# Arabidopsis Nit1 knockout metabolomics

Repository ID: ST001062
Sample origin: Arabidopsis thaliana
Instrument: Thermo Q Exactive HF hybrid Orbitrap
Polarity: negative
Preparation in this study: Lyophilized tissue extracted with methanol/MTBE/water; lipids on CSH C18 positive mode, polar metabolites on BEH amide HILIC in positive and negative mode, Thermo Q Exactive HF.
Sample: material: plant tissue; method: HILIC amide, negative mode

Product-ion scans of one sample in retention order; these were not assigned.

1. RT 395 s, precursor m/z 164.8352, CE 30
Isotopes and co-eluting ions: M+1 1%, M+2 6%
(75.0076,1)
(87.0076,1)
(105.0179,1)
(164.8358,100)

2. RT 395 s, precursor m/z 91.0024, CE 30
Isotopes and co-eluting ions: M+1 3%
(51.0060,97)
(51.9267,99)
(53.9976,91)
(56.0765,94)
(61.0806,95)
(62.9228,82)
(68.8913,89)
(70.9300,94)
(78.8816,100)
(87.8731,91)
(89.0235,88)

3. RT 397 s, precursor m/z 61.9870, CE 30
(61.9870,100)

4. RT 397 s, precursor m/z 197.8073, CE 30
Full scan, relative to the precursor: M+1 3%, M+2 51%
(160.8413,39)
(162.8057,1)
(162.8382,96)
(197.8074,100)

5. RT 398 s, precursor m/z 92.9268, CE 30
(66.7587,3)
(68.4428,3)
(69.8213,3)
(79.5938,3)
(92.9267,100)

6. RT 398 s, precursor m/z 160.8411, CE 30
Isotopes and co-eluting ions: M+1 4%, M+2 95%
(57.0332,2)
(59.0126,2)
(71.0125,1)
(87.0076,2)
(99.0440,3)
(101.0232,1)
(160.8412,100)

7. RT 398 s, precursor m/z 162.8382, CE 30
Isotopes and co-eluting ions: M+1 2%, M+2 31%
(59.0124,2)
(103.0025,3)
(162.8383,100)

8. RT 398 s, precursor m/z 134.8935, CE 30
(99.9245,2)
(134.8936,100)

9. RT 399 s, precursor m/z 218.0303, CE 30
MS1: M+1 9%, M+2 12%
(72.9918,100)
(100.0028,48)

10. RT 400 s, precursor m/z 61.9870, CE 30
(61.9870,100)

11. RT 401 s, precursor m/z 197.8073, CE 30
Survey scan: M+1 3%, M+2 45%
(160.8412,33)
(162.8382,88)
(197.8074,100)

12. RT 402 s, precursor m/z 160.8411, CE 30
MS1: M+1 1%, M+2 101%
(57.0332,4)
(59.0125,4)
(71.0126,2)
(73.0282,1)
(87.0075,6)
(99.0439,5)
(101.0233,2)
(160.8412,100)

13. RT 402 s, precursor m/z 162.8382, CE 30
(61.9871,1)
(162.8383,100)

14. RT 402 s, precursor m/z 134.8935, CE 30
(99.9246,2)
(134.8936,100)

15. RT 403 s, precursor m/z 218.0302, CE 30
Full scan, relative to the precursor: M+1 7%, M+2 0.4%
(72.9918,100)
(100.0028,53)
(127.8691,2)

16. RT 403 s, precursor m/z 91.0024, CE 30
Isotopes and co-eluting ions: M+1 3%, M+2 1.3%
(56.2162,92)
(69.6266,100)
(75.1967,99)
(76.7288,90)

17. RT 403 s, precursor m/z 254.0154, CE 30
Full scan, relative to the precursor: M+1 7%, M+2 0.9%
(61.9870,100)
(74.0234,1)
(142.9971,1)
(217.8497,11)

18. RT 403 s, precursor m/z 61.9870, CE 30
(61.9870,100)

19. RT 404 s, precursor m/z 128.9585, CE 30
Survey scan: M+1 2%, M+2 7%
(57.1769,100)
(62.7388,94)
(66.4267,97)
(91.3506,90)

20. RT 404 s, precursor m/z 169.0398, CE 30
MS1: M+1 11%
(169.0049,1)
(169.0127,1)
(169.0399,100)
(169.0667,1)

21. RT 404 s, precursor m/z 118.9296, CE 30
(52.1287,96)
(54.2356,100)
(59.1939,86)
(89.7960,95)
(108.9644,100)

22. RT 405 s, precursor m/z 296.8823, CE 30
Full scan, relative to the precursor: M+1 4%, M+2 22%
(75.5806,1)
(102.1202,1)
(117.5972,1)
(128.9584,100)
(147.5558,1)
(218.3308,1)
(218.3495,1)
(257.0575,1)

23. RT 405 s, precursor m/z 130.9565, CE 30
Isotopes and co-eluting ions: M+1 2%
(50.5851,81)
(52.9131,100)
(55.6633,92)
(69.6838,83)
(70.1817,80)
(72.9364,86)
(77.2070,79)
(114.9906,99)

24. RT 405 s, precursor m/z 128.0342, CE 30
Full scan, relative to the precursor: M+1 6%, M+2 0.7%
(82.0282,1)
(128.0342,100)

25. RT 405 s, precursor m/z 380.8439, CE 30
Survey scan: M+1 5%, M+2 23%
(128.9585,100)
(279.0987,1)

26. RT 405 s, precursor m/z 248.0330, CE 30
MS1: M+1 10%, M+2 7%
(72.0078,4)
(147.0442,24)
(164.0375,1)
(164.0709,100)

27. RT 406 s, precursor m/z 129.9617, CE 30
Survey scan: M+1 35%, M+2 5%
(56.8649,87)
(60.3098,100)
(76.8270,94)
(84.0061,91)

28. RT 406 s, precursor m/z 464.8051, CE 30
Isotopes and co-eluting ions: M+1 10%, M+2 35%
(128.9585,100)
(212.9209,2)

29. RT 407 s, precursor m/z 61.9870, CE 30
(61.9870,100)

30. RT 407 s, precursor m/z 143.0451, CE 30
(71.0130,100)
(86.9031,79)
(124.9876,93)

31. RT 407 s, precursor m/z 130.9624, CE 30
(57.9200,100)
(81.1007,95)
(105.9837,89)

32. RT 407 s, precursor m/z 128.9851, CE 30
(72.4129,84)
(73.9399,92)
(93.6358,100)

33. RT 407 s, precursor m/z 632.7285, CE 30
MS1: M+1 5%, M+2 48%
(128.9585,100)
(212.9204,6)
(296.8822,17)

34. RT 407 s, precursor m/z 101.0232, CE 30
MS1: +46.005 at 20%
(70.7784,41)
(73.0283,100)

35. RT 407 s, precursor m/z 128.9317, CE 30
(52.4958,89)
(52.5555,100)
(92.5378,74)
(113.2078,78)

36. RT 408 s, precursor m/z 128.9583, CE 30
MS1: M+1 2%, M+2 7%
(51.5314,80)
(96.7868,82)
(110.4209,100)

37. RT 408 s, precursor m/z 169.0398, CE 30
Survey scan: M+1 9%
(79.9017,1)
(81.8948,1)
(169.0399,100)

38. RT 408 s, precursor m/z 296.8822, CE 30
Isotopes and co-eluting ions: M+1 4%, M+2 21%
(128.9355,1)
(128.9585,100)

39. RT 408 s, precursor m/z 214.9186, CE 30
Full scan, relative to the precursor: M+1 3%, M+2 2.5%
(128.9583,100)
(130.9561,79)

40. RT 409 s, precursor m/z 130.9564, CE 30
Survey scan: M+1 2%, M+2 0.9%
(57.5304,88)
(67.8321,100)
(85.0147,92)

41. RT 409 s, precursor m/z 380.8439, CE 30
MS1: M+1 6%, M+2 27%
(128.9584,100)
(128.9816,1)
(212.9206,1)

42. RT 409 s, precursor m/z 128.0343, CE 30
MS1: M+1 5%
(82.0284,2)
(128.0342,100)

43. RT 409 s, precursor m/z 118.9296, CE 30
(51.3595,96)
(59.4431,100)
(71.0496,94)

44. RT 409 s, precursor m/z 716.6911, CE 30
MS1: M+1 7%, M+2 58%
(128.9585,100)
(212.9211,6)
(296.8824,18)
(380.8448,4)

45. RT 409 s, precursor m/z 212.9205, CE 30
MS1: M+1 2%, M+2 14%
(64.9691,1)
(128.9585,100)

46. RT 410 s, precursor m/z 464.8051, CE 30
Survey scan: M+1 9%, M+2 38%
(128.9584,100)
(212.9208,4)
(296.8840,1)

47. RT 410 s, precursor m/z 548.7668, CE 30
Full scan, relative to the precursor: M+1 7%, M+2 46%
(128.9585,100)
(212.9205,6)
(296.8824,8)

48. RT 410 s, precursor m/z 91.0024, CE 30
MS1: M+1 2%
(63.5721,100)
(75.9167,85)

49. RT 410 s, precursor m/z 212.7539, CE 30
(128.9585,100)
(149.1162,1)

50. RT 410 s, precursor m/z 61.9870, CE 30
(61.9870,100)

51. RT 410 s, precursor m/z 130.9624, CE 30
(52.8173,95)
(73.7993,88)
(121.1113,100)

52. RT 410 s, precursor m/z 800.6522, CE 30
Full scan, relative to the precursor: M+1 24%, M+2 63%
(128.9584,100)
(212.9206,10)
(213.9506,3)
(213.9756,3)
(296.8468,1)
(296.8825,33)
(380.8434,11)

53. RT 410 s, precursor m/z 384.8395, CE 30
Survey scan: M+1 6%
(63.4860,5)
(128.9585,100)
(130.9561,76)
(133.8552,6)
(320.5302,6)

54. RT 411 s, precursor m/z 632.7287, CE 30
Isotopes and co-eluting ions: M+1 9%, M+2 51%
(128.9585,100)
(212.9205,6)
(296.8824,15)

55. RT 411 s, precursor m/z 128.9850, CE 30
(50.4234,84)
(51.3274,72)
(53.3731,80)
(53.9467,85)
(62.7702,100)
(69.3446,91)
(72.7428,89)
(103.0932,91)

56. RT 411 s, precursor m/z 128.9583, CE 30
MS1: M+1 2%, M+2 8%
(51.4210,99)
(61.6480,99)
(66.6214,94)
(72.3886,100)
(81.8779,87)

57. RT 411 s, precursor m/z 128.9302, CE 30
(52.3980,100)
(73.6450,86)
(82.5126,84)
(87.7948,100)
(89.8004,83)
(92.5664,82)
(95.9561,84)

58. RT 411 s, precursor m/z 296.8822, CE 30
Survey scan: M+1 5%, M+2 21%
(128.9585,100)
(128.9821,1)
(217.3183,1)

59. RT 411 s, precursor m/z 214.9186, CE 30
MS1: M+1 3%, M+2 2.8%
(59.0426,4)
(128.9586,100)
(130.9563,77)

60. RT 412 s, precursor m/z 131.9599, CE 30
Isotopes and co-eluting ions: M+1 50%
(54.5839,100)
(56.4661,83)
(124.0196,94)
